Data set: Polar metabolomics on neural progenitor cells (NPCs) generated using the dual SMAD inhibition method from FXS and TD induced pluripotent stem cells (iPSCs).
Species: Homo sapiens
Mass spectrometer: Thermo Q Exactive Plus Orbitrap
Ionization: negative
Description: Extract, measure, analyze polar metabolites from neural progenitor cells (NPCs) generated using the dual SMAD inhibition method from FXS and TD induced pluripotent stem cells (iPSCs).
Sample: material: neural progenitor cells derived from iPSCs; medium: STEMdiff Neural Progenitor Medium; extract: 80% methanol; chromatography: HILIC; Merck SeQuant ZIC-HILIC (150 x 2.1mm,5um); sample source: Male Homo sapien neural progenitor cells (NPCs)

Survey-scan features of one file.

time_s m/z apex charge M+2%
112 154.025 2.3e5 - -
112 220.084 2.0e5 - -
112 833.520 1.9e5 - -
112 215.057 1.8e5 - -
112 130.050 1.8e5 - -
112 192.088 1.8e5 - -
112 102.018 1.7e5 - -
112 758.499 1.6e5 - -
112 266.152 1.5e5 - -
112 838.562 1.5e5 - -
112 82.048 1.5e5 - -
112 101.034 1.4e5 - -
112 405.769 1.5e5 2 -
113 788.546 1.1e6 1 -
113 393.769 4.5e5 2 -
113 485.283 2.7e5 1 -
113 392.761 5.4e5 2 -
114 284.268 5.2e5 1 -
114 429.374 4.2e5 1 -
114 766.539 4.1e5 - -
114 722.514 3.4e5 - -
114 764.525 2.7e5 - -
114 313.079 1.4e5 - -
115 282.252 1.4e5 - -
116 714.509 6.3e5 1 -
116 117.020 6.1e5 - -
116 748.529 5.7e5 1 -
116 750.545 4.0e5 1 -
116 227.105 3.9e5 - -
116 244.084 3.4e5 - -
116 253.217 2.5e5 - -
116 724.530 2.5e5 - -
116 119.048 2.2e5 - -
116 207.052 2.0e5 - -
116 131.060 2.0e5 - -
116 124.047 1.9e5 - -
116 176.065 1.9e5 - -
116 698.514 1.8e5 - -
116 447.135 2.1e5 1 -
116 536.505 1.5e5 1 -
117 281.249 6.8e5 - -
117 844.572 4.7e5 1 -
117 740.525 4.6e5 1 -
117 248.080 2.6e5 2 -
117 388.156 2.4e5 1 -
117 768.557 1.9e5 - -
117 816.541 1.7e5 - -
117 297.244 1.4e5 - -
119 227.201 1.3e6 1 -
119 790.524 4.5e5 1 -
119 870.588 1.6e5 - -
119 269.212 1.7e5 - -
120 236.096 5.7e5 1 -
120 671.467 3.4e5 - -
120 239.059 2.7e5 - -
120 271.155 1.8e5 - -
120 375.249 3.7e5 1 -
122 205.159 1.1e6 1 -
122 793.544 8.8e5 - -
122 819.560 8.1e5 - -
122 221.154 6.8e5 - -
122 411.239 6.0e5 - -
122 199.170 5.7e5 - -
122 244.138 4.2e5 1 -
122 269.140 3.5e5 1 -
122 726.546 3.1e5 1 -
122 766.529 2.8e5 - -
122 645.451 2.7e5 - -
122 325.166 2.7e5 1 -
122 401.088 2.5e5 1 -
122 265.181 2.0e5 1 -
122 255.160 1.8e5 - -
122 717.528 1.8e5 - -
122 295.155 1.6e5 - -
122 213.185 1.5e5 - -
122 271.228 1.5e5 - -
122 263.165 2.7e5 1 -
122 307.155 1.5e5 - -
123 143.035 4.3e5 - -
123 172.070 3.5e5 - -
123 218.104 3.5e5 - -
123 146.046 2.8e5 - -
123 174.041 2.4e5 - -
123 93.027 2.3e5 - -
123 189.089 2.2e5 - -
123 216.052 2.1e5 - -
123 122.054 2.1e5 - -
123 85.003 2.0e5 - -
123 139.014 2.0e5 - -
123 220.084 2.0e5 - -
123 149.071 2.0e5 - -
123 176.093 1.9e5 - -
123 179.093 1.8e5 - -
123 197.057 1.8e5 - -
123 112.998 1.8e5 - -
123 101.982 1.7e5 - -
123 214.109 1.7e5 - -
123 134.059 1.6e5 - -
123 194.056 1.6e5 - -
123 274.049 1.5e5 2 -
